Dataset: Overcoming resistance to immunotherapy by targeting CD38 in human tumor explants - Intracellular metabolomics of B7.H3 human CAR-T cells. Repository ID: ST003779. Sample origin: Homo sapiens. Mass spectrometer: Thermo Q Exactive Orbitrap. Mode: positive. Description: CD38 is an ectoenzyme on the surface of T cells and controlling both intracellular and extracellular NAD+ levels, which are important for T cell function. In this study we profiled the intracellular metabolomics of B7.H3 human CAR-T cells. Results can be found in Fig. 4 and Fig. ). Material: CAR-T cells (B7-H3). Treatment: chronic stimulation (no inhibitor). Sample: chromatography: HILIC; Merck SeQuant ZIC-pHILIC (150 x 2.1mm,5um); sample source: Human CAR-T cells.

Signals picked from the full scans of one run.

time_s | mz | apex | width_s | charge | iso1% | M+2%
510 | 174.088 | 1.2e6 | 13 | - | - | -
510 | 212.083 | 4.8e5 | 14 | - | - | -
510 | 166.050 | 2.5e5 | 12 | - | - | -
510 | 354.084 | 2.4e5 | 15 | - | - | -
510 | 208.061 | 2.3e5 | 7 | - | - | -
510 | 260.124 | 2.2e5 | 30 | - | - | -
510 | 262.103 | 2.1e5 | 16 | - | - | -
510 | 171.040 | 2.0e5 | 20 | - | - | -
511 | 328.078 | 1.4e6 | 10 | - | - | -
511 | 215.067 | 1.3e6 | 9 | - | - | -
511 | 358.125 | 1.1e6 | 39 | - | - | -
511 | 357.141 | 8.8e5 | 15 | - | - | -
511 | 248.077 | 8.6e5 | 24 | - | - | -
511 | 410.084 | 8.5e5 | 12 | 1 | 17 | -
511 | 226.071 | 8.0e5 | 9 | - | - | -
511 | 302.099 | 8.0e5 | 13 | - | - | -
511 | 220.082 | 7.9e5 | 69 | - | - | -
511 | 190.071 | 7.9e5 | 16 | - | - | -
511 | 239.067 | 7.5e5 | 23 | - | - | -
511 | 194.103 | 6.7e5 | 20 | - | - | -
511 | 213.095 | 4.2e5 | 17 | - | - | -
511 | 247.140 | 3.9e5 | 9 | - | - | -
511 | 238.083 | 3.9e5 | 16 | - | - | -
511 | 266.064 | 3.5e5 | 9 | - | - | -
511 | 211.108 | 3.4e5 | 16 | - | - | -
511 | 241.082 | 3.3e5 | 24 | - | - | -
511 | 386.120 | 3.3e5 | 22 | - | - | -
511 | 421.184 | 2.9e5 | 20 | - | - | -
511 | 350.060 | 2.6e5 | 10 | - | - | -
511 | 162.040 | 2.6e5 | 23 | - | - | -
511 | 273.072 | 2.5e5 | 29 | - | - | -
511 | 183.099 | 2.3e5 | 12 | - | - | -
511 | 214.180 | 2.2e5 | 66 | - | - | -
511 | 495.139 | 2.2e5 | 17 | - | - | -
511 | 331.114 | 2.0e5 | 38 | - | - | -
512 | 202.071 | 6.8e5 | 21 | - | - | -
512 | 172.061 | 6.6e5 | 17 | - | - | -
512 | 322.077 | 6.6e5 | 28 | - | - | -
512 | 218.066 | 5.6e5 | 25 | - | - | -
512 | 338.342 | 5.2e5 | 22 | - | - | -
512 | 276.072 | 4.9e5 | 31 | - | - | -
512 | 305.098 | 4.8e5 | 22 | - | - | -
512 | 261.072 | 4.2e5 | 17 | - | - | -
512 | 348.055 | 3.8e5 | 7 | - | - | -
512 | 336.023 | 3.7e5 | 7 | - | - | -
512 | 287.088 | 3.7e5 | 22 | - | - | -
512 | 285.072 | 3.4e5 | 26 | - | - | -
512 | 195.062 | 3.3e5 | 20 | - | - | -
512 | 282.119 | 3.2e5 | 12 | - | - | -
512 | 243.098 | 3.1e5 | 12 | - | - | -
512 | 276.196 | 3.1e5 | 63 | - | - | -
512 | 266.087 | 2.6e5 | 25 | - | - | -
512 | 272.088 | 2.5e5 | 66 | - | - | -
512 | 160.024 | 2.5e5 | 18 | - | - | -
512 | 304.066 | 2.3e5 | 20 | - | - | -
512 | 231.051 | 2.3e5 | 14 | - | - | -
512 | 225.072 | 2.2e5 | 22 | - | - | -
512 | 186.088 | 2.1e5 | 16 | - | - | -
512 | 182.045 | 2.0e5 | 26 | - | - | -
512 | 226.108 | 2.0e5 | 10 | - | - | -
513 | 229.130 | 8.7e5 | 13 | - | - | -
513 | 258.045 | 7.7e5 | 8 | - | - | -
513 | 278.087 | 6.0e5 | 32 | - | - | -
513 | 164.056 | 4.2e5 | 24 | - | - | -
513 | 140.034 | 3.0e5 | 12 | - | - | -
513 | 353.100 | 2.6e5 | 7 | - | - | -
513 | 364.017 | 2.3e5 | 12 | - | - | -
513 | 235.030 | 2.2e5 | 16 | - | - | -
513 | 201.040 | 2.2e5 | 25 | - | - | -
513 | 228.135 | 2.0e5 | 15 | - | - | -
514 | 257.077 | 1.3e6 | 25 | - | - | -
514 | 246.109 | 8.7e5 | 17 | - | - | -
514 | 167.082 | 8.5e5 | 15 | - | - | -
514 | 147.040 | 7.5e5 | 8 | - | - | -
514 | 303.069 | 5.8e5 | 14 | - | - | -
514 | 289.055 | 4.0e5 | 28 | - | - | -
514 | 293.973 | 3.6e5 | 16 | - | - | -
516 | 191.067 | 1.2e6 | 30 | - | - | -
516 | 128.034 | 6.5e5 | 43 | - | - | -
516 | 195.077 | 6.5e5 | 16 | - | - | -
516 | 232.043 | 6.4e5 | 20 | - | - | -
516 | 250.051 | 5.9e5 | 60 | - | - | -
516 | 306.082 | 5.7e5 | 13 | - | - | -
516 | 130.050 | 4.8e5 | 21 | - | - | -
516 | 346.125 | 2.8e5 | 28 | - | - | -
516 | 215.094 | 2.6e5 | 20 | - | - | -
516 | 192.041 | 2.4e5 | 12 | - | - | -
516 | 323.072 | 2.2e5 | 13 | - | - | -
516 | 336.074 | 2.2e5 | 7 | - | - | -
516 | 346.075 | 2.1e5 | 9 | - | - | -
517 | 275.107 | 9.2e5 | 17 | 1 | 18 | -
517 | 341.060 | 7.9e5 | 9 | - | - | -
517 | 110.024 | 2.3e5 | 17 | - | - | -
517 | 264.072 | 2.3e5 | 30 | - | - | -
518 | 243.048 | 6.2e5 | 13 | - | - | -
518 | 718.023 | 5.1e5 | 16 | - | - | -
518 | 716.026 | 4.2e5 | 9 | - | - | -
518 | 343.006 | 3.5e5 | 13 | - | - | -
518 | 720.020 | 3.4e5 | 15 | - | - | -
518 | 722.017 | 3.3e5 | 7 | - | - | -
518 | 345.003 | 2.2e5 | 14 | - | - | -
518 | 144.029 | 2.0e5 | 20 | - | - | -
519 | 214.033 | 8.7e5 | 15 | - | - | -
519 | 238.092 | 8.6e5 | 14 | - | - | -
519 | 449.039 | 8.3e5 | 13 | - | - | -
519 | 189.985 | 6.9e5 | 10 | - | - | -
519 | 146.045 | 6.2e5 | 20 | - | - | -
519 | 294.082 | 4.5e5 | 20 | - | - | -
519 | 403.010 | 4.4e5 | 9 | - | - | -
519 | 391.028 | 3.6e5 | 12 | - | - | -
519 | 346.058 | 2.9e5 | 6 | - | - | -
519 | 192.043 | 2.6e5 | 7 | - | - | -
519 | 364.116 | 2.3e5 | 9 | - | - | -
520 | 156.029 | 1.7e6 | 20 | 1 | 9 | -
520 | 203.056 | 1.5e6 | 16 | 1 | 11 | -
520 | 147.029 | 1.2e6 | 10 | - | - | -
520 | 143.034 | 1.0e6 | 16 | - | - | -
520 | 263.087 | 7.0e5 | 14 | - | - | -
520 | 221.066 | 4.0e5 | 15 | - | - | -
520 | 129.018 | 4.0e5 | 10 | - | - | -
520 | 209.077 | 3.5e5 | 16 | - | - | -
520 | 408.105 | 2.7e5 | 7 | - | - | -
520 | 235.051 | 2.5e5 | 12 | - | - | -
520 | 185.045 | 2.5e5 | 17 | - | - | -
520 | 134.019 | 2.4e5 | 14 | - | - | -
520 | 85.029 | 2.4e5 | 16 | - | - | -
520 | 324.093 | 2.1e5 | 14 | - | - | -
521 | 662.063 | 4.5e5 | 15 | - | - | -
521 | 556.054 | 2.7e5 | 10 | - | - | -
521 | 219.050 | 2.7e5 | 17 | - | - | -
521 | 397.045 | 2.3e5 | 12 | - | - | -
522 | 148.061 | 1.7e6 | 23 | - | - | -
522 | 285.047 | 1.7e6 | 13 | - | - | -
522 | 179.041 | 1.5e6 | 13 | - | - | -
522 | 342.045 | 1.5e6 | 13 | - | - | -
522 | 177.044 | 1.4e6 | 13 | - | - | -
522 | 391.054 | 1.4e6 | 12 | - | - | -
522 | 393.051 | 1.3e6 | 13 | - | - | -
522 | 442.060 | 1.3e6 | 14 | - | - | -
522 | 287.044 | 1.1e6 | 12 | - | - | -
522 | 190.035 | 1.0e6 | 8 | - | - | -
522 | 283.050 | 1.0e6 | 12 | - | - | -
522 | 450.049 | 9.2e5 | 13 | - | - | -
522 | 495.064 | 8.9e5 | 13 | - | - | -
522 | 395.048 | 7.6e5 | 13 | - | - | -
522 | 389.057 | 6.5e5 | 13 | - | - | -
522 | 605.064 | 5.9e5 | 10 | - | - | -
522 | 208.046 | 5.9e5 | 8 | - | - | -
522 | 607.061 | 5.5e5 | 13 | - | - | -
522 | 307.066 | 5.5e5 | 22 | - | - | -
522 | 660.064 | 5.3e5 | 10 | - | - | -
522 | 181.038 | 5.0e5 | 13 | - | - | -
522 | 554.058 | 4.7e5 | 13 | - | - | -
522 | 289.041 | 4.6e5 | 10 | - | - | -
522 | 198.098 | 4.6e5 | 8 | - | - | -
522 | 230.027 | 4.6e5 | 10 | - | - | -
522 | 210.061 | 4.4e5 | 13 | - | - | -
522 | 79.229 | 4.2e5 | 13 | - | - | -
522 | 505.049 | 3.8e5 | 13 | - | - | -
522 | 307.027 | 3.8e5 | 12 | - | - | -
522 | 274.093 | 3.7e5 | 13 | - | - | -
522 | 118.050 | 3.7e5 | 9 | - | - | -
522 | 236.077 | 3.6e5 | 17 | - | - | -
522 | 609.058 | 3.6e5 | 12 | - | - | -
522 | 603.067 | 3.3e5 | 10 | - | - | -
522 | 251.988 | 3.3e5 | 18 | - | - | -
522 | 79.228 | 3.0e5 | 13 | - | - | -
522 | 293.098 | 2.8e5 | 30 | - | - | -
522 | 164.083 | 2.7e5 | 16 | - | - | -
522 | 452.046 | 2.7e5 | 10 | - | - | -
522 | 313.051 | 2.6e5 | 6 | - | - | -
522 | 445.054 | 2.5e5 | 8 | - | - | -
522 | 79.006 | 2.5e5 | 13 | - | - | -
522 | 79.450 | 2.4e5 | 10 | - | - | -
522 | 723.052 | 2.1e5 | 10 | - | - | -
524 | 707.077 | 1.3e6 | 13 | - | - | -
524 | 302.071 | 1.3e6 | 10 | - | - | -
524 | 503.052 | 1.1e6 | 13 | - | - | -
524 | 721.056 | 8.5e5 | 13 | - | - | -
524 | 550.064 | 4.5e5 | 7 | 1 | 55 | -
524 | 243.061 | 4.4e5 | 10 | - | - | -
524 | 658.068 | 4.2e5 | 14 | - | - | -
524 | 553.060 | 3.9e5 | 7 | - | - | -
524 | 344.042 | 3.7e5 | 12 | - | - | -
524 | 301.075 | 3.6e5 | 8 | - | - | -
524 | 79.007 | 3.5e5 | 13 | - | - | -
524 | 656.070 | 3.4e5 | 12 | - | - | -
524 | 79.451 | 3.2e5 | 13 | - | - | -
524 | 664.058 | 2.1e5 | 9 | - | - | -
525 | 147.077 | 1.2e6 | 18 | - | - | -
525 | 237.108 | 6.3e5 | 10 | - | - | -
525 | 552.061 | 5.3e5 | 13 | - | - | -
525 | 191.084 | 2.9e5 | 12 | - | - | -
525 | 450.024 | 2.5e5 | 10 | - | - | -
525 | 393.103 | 2.3e5 | 8 | - | - | -
525 | 346.088 | 2.0e5 | 7 | - | - | -
526 | 165.080 | 7.3e5 | 10 | - | - | -
526 | 269.061 | 5.7e5 | 17 | - | - | -
526 | 174.998 | 3.9e5 | 10 | - | - | -
526 | 73.076 | 3.4e5 | 13 | - | - | -
526 | 236.998 | 3.1e5 | 10 | - | - | -
526 | 310.114 | 2.5e5 | 6 | - | - | -
527 | 227.067 | 1.8e6 | 22 | - | - | -
527 | 124.073 | 8.4e5 | 9 | - | - | -
527 | 80.948 | 7.8e5 | 10 | - | - | -
527 | 226.082 | 7.1e5 | 8 | - | - | -
527 | 332.146 | 6.0e5 | 29 | - | - | -
527 | 245.077 | 5.9e5 | 10 | - | - | -
527 | 232.093 | 4.2e5 | 9 | - | - | -
527 | 169.040 | 4.0e5 | 8 | - | - | -
527 | 447.052 | 3.3e5 | 13 | - | - | -
527 | 166.085 | 3.3e5 | 14 | - | - | -
527 | 261.061 | 3.0e5 | 23 | - | - | -
527 | 168.113 | 2.9e5 | 18 | - | - | -
527 | 228.051 | 2.8e5 | 7 | - | - | -
527 | 458.123 | 2.6e5 | 5 | - | - | -
527 | 291.043 | 2.4e5 | 17 | - | - | -
527 | 154.087 | 2.4e5 | 32 | - | - | -
528 | 439.066 | 1.9e6 | 5 | - | - | -
528 | 215.066 | 1.6e6 | 14 | - | - | -
528 | 446.160 | 1.0e6 | 7 | - | - | -
528 | 457.139 | 9.9e5 | 6 | - | - | -
528 | 117.076 | 9.8e5 | 13 | - | - | -
528 | 74.060 | 7.4e5 | 8 | - | - | -
528 | 225.098 | 7.0e5 | 14 | - | - | -
528 | 422.051 | 6.8e5 | 5 | - | - | -
528 | 518.039 | 6.6e5 | 5 | - | - | -
528 | 182.093 | 5.8e5 | 9 | - | - | -
528 | 117.082 | 5.5e5 | 10 | - | - | -
528 | 366.133 | 5.4e5 | 14 | - | - | -
528 | 412.118 | 5.4e5 | 5 | - | - | -
528 | 197.056 | 3.7e5 | 18 | - | - | -
528 | 550.135 | 3.1e5 | 8 | - | - | -
528 | 207.098 | 3.0e5 | 9 | - | - | -
528 | 127.080 | 2.3e5 | 9 | - | - | -
528 | 167.045 | 2.3e5 | 8 | - | - | -
528 | 86.096 | 2.3e5 | 9 | - | - | -
528 | 113.035 | 2.2e5 | 20 | - | - | -
528 | 124.079 | 2.1e5 | 9 | - | - | -
528 | 328.114 | 2.0e5 | 10 | - | - | -
528 | 154.061 | 2.0e5 | 5 | - | - | -
529 | 414.065 | 7.8e5 | 10 | - | - | -
529 | 170.045 | 6.0e5 | 13 | - | - | -
529 | 102.071 | 4.3e5 | 14 | - | - | -
529 | 71.072 | 3.1e5 | 8 | - | - | -
529 | 100.056 | 2.7e5 | 9 | - | - | -
529 | 211.108 | 2.1e5 | 7 | - | - | -
531 | 283.110 | 1.4e6 | 9 | - | - | -
531 | 294.110 | 9.4e5 | 14 | - | - | -
531 | 133.074 | 7.3e5 | 6 | - | - | -
531 | 344.073 | 6.6e5 | 10 | - | - | -
531 | 258.217 | 5.7e5 | 15 | - | - | -
531 | 258.067 | 3.3e5 | 9 | - | - | -
531 | 343.164 | 2.9e5 | 8 | - | - | -
531 | 312.120 | 2.7e5 | 14 | - | - | -
531 | 165.033 | 2.6e5 | 20 | - | - | -
531 | 387.084 | 2.3e5 | 8 | - | - | -
531 | 165.146 | 2.2e5 | 21 | - | - | -
531 | 390.165 | 2.2e5 | 5 | - | - | -
532 | 258.129 | 1.9e6 | 14 | - | - | -
532 | 165.081 | 1.1e6 | 15 | - | - | -
532 | 198.088 | 7.1e5 | 10 | - | - | -
532 | 384.066 | 7.0e5 | 8 | - | - | -
532 | 132.072 | 5.8e5 | 5 | - | - | -
532 | 254.125 | 3.1e5 | 21 | - | - | -
532 | 261.605 | 3.1e5 | 5 | - | - | -
532 | 376.176 | 3.0e5 | 10 | - | - | -
532 | 200.103 | 2.6e5 | 51 | - | - | -
533 | 262.103 | 1.0e6 | 8 | - | - | -
533 | 175.073 | 7.0e5 | 13 | - | - | -
533 | 389.180 | 3.3e5 | 8 | - | - | -
533 | 120.045 | 2.8e5 | 15 | - | - | -
533 | 180.113 | 2.3e5 | 21 | - | - | -
533 | 274.212 | 2.1e5 | 13 | - | - | -
534 | 135.096 | 1.7e6 | 11 | - | - | -
534 | 258.088 | 1.3e6 | 13 | - | - | -
534 | 211.119 | 8.1e5 | 15 | - | - | -
534 | 258.004 | 6.5e5 | 15 | - | - | -
534 | 118.066 | 6.3e5 | 29 | - | - | -
534 | 98.984 | 6.0e5 | 11 | - | - | -
534 | 515.214 | 6.0e5 | 8 | - | - | -
534 | 285.110 | 3.8e5 | 13 | - | - | -
534 | 256.112 | 3.4e5 | 14 | - | - | -
534 | 140.011 | 2.5e5 | 5 | - | - | -
534 | 222.113 | 2.1e5 | 28 | - | - | -
534 | 225.049 | 2.0e5 | 16 | - | - | -
535 | 296.066 | 1.2e6 | 7 | - | - | -
535 | 318.078 | 4.9e5 | 11 | - | - | -
535 | 536.119 | 3.3e5 | 9 | - | - | -
535 | 240.100 | 2.9e5 | 18 | - | - | -
535 | 440.130 | 2.7e5 | 6 | - | - | -
536 | 133.074 | 9.7e5 | 8 | - | - | -
536 | 165.096 | 7.0e5 | 25 | - | - | -
536 | 255.059 | 6.0e5 | 11 | - | - | -
536 | 71.073 | 2.8e5 | 11 | - | - | -
536 | 228.070 | 2.3e5 | 7 | - | - | -
536 | 97.992 | 2.3e5 | 486 | - | - | -
537 | 86.060 | 1.5e6 | 14 | - | - | -
537 | 296.098 | 1.1e6 | 10 | - | - | -
537 | 114.066 | 9.0e5 | 13 | - | - | -
537 | 431.148 | 5.9e5 | 9 | - | - | -
537 | 290.135 | 5.3e5 | 12 | - | - | -
537 | 221.019 | 4.4e5 | 10 | - | - | -
537 | 386.120 | 4.4e5 | 16 | - | - | -
537 | 316.114 | 4.1e5 | 17 | - | - | -
537 | 276.072 | 2.2e5 | 12 | - | - | -
537 | 366.033 | 2.0e5 | 7 | - | - | -
539 | 217.082 | 7.6e5 | 14 | - | - | -
539 | 114.055 | 7.1e5 | 13 | - | - | -
539 | 358.115 | 5.5e5 | 7 | - | - | -
539 | 189.087 | 3.0e5 | 13 | - | - | -
539 | 248.077 | 2.8e5 | 14 | - | - | -
539 | 304.114 | 2.5e5 | 9 | - | - | -
539 | 287.059 | 2.4e5 | 7 | - | - | -
539 | 144.066 | 2.1e5 | 12 | - | - | -
540 | 293.011 | 1.4e6 | 10 | - | - | -
540 | 288.056 | 8.9e5 | 12 | - | - | -
540 | 399.049 | 8.2e5 | 9 | - | - | -
540 | 385.053 | 4.8e5 | 6 | - | - | -
540 | 226.993 | 4.4e5 | 12 | - | - | -
540 | 363.071 | 3.5e5 | 7 | - | - | -
540 | 407.035 | 2.0e5 | 9 | - | - | -
541 | 237.108 | 8.0e5 | 13 | - | - | -
541 | 303.082 | 6.2e5 | 13 | - | - | -
541 | 292.014 | 3.0e5 | 8 | - | - | -
541 | 467.045 | 2.5e5 | 5 | - | - | -
541 | 274.056 | 2.0e5 | 13 | - | - | -
541 | 93.059 | 2.0e5 | 12 | - | - | -
542 | 345.057 | 1.4e6 | 15 | 1 | 14 | -
542 | 430.110 | 1.2e6 | 10 | 1 | 20 | -
542 | 314.993 | 5.6e5 | 12 | - | - | -
542 | 256.104 | 4.9e5 | 13 | - | - | -
542 | 367.039 | 4.3e5 | 14 | - | - | -
542 | 217.130 | 3.9e5 | 9 | - | - | -
542 | 239.066 | 2.6e5 | 14 | - | - | -
542 | 370.988 | 2.3e5 | 13 | - | - | -
543 | 277.103 | 1.8e6 | 12 | 1 | 14 | -
543 | 247.093 | 1.4e6 | 12 | 1 | 17 | -
543 | 212.103 | 1.3e6 | 13 | - | - | -
543 | 309.130 | 8.1e5 | 13 | - | - | -
543 | 172.108 | 4.9e5 | 15 | - | - | -
543 | 404.131 | 4.8e5 | 12 | - | - | -
543 | 262.092 | 3.7e5 | 17 | - | - | -
543 | 242.114 | 2.5e5 | 21 | - | - | -
543 | 156.139 | 2.4e5 | 57 | - | - | -
543 | 195.077 | 2.3e5 | 5 | - | - | -
544 | 273.120 | 1.3e6 | 12 | 1 | 11 | -
544 | 188.103 | 9.4e5 | 14 | - | - | -
544 | 119.045 | 8.1e5 | 12 | - | - | -
544 | 250.092 | 6.7e5 | 16 | - | - | -
544 | 176.092 | 5.5e5 | 27 | - | - | -
544 | 126.103 | 5.0e5 | 29 | - | - | -
544 | 349.115 | 5.0e5 | 13 | - | - | -
544 | 194.103 | 4.5e5 | 13 | - | - | -
544 | 154.057 | 4.2e5 | 7 | - | - | -
544 | 104.103 | 4.2e5 | 6 | - | - | -
544 | 229.130 | 3.5e5 | 10 | - | - | -
544 | 208.082 | 2.2e5 | 10 | - | - | -
544 | 392.970 | 2.0e5 | 10 | - | - | -
545 | 86.097 | 1.1e6 | 24 | - | - | -
545 | 155.045 | 1.1e6 | 10 | - | - | -
545 | 165.081 | 6.8e5 | 16 | - | - | -
545 | 258.062 | 6.7e5 | 18 | - | - | -
545 | 280.102 | 5.3e5 | 49 | - | - | -
545 | 218.114 | 3.1e5 | 15 | - | - | -
545 | 207.124 | 2.8e5 | 90 | - | - | -
545 | 165.098 | 2.4e5 | 12 | - | - | -
545 | 170.093 | 2.4e5 | 15 | - | - | -
547 | 201.135 | 1.6e6 | 16 | 1 | 11 | -
547 | 259.094 | 6.2e5 | 29 | - | - | -
547 | 215.104 | 4.5e5 | 24 | - | - | -
547 | 238.092 | 2.3e5 | 12 | - | - | -
547 | 210.088 | 2.2e5 | 106 | - | - | -
547 | 192.087 | 2.1e5 | 15 | - | - | -
547 | 273.072 | 2.1e5 | 13 | - | - | -
547 | 104.102 | 2.1e5 | 9 | - | - | -
547 | 104.079 | 2.1e5 | 19 | - | - | -
547 | 152.082 | 2.0e5 | 17 | - | - | -
548 | 435.159 | 7.3e5 | 12 | - | - | -
548 | 223.072 | 2.6e5 | 13 | - | - | -
548 | 307.027 | 2.5e5 | 9 | - | - | -
548 | 331.161 | 2.1e5 | 15 | - | - | -
549 | 323.095 | 1.7e6 | 23 | 1 | 9 | -
549 | 100.112 | 6.9e5 | 22 | - | - | -
549 | 232.043 | 2.2e5 | 12 | - | - | -
549 | 177.087 | 2.1e5 | 14 | - | - | -
550 | 216.098 | 6.2e5 | 24 | - | - | -
550 | 345.077 | 4.7e5 | 20 | - | - | -
551 | 130.044 | 3.5e5 | 10 | - | - | -
551 | 233.113 | 3.1e5 | 13 | - | - | -
551 | 121.069 | 2.5e5 | 13 | - | - | -
552 | 123.055 | 1.7e6 | 5 | - | - | -
552 | 170.058 | 1.3e6 | 12 | - | - | -
552 | 186.160 | 5.0e5 | 29 | - | - | -
552 | 182.085 | 4.1e5 | 16 | - | - | -
552 | 385.136 | 3.7e5 | 23 | - | - | -
552 | 105.104 | 3.3e5 | 22 | - | - | -
554 | 229.118 | 3.8e5 | 15 | - | - | -
554 | 179.082 | 3.7e5 | 63 | - | - | -
554 | 147.068 | 3.5e5 | 9 | - | - | -
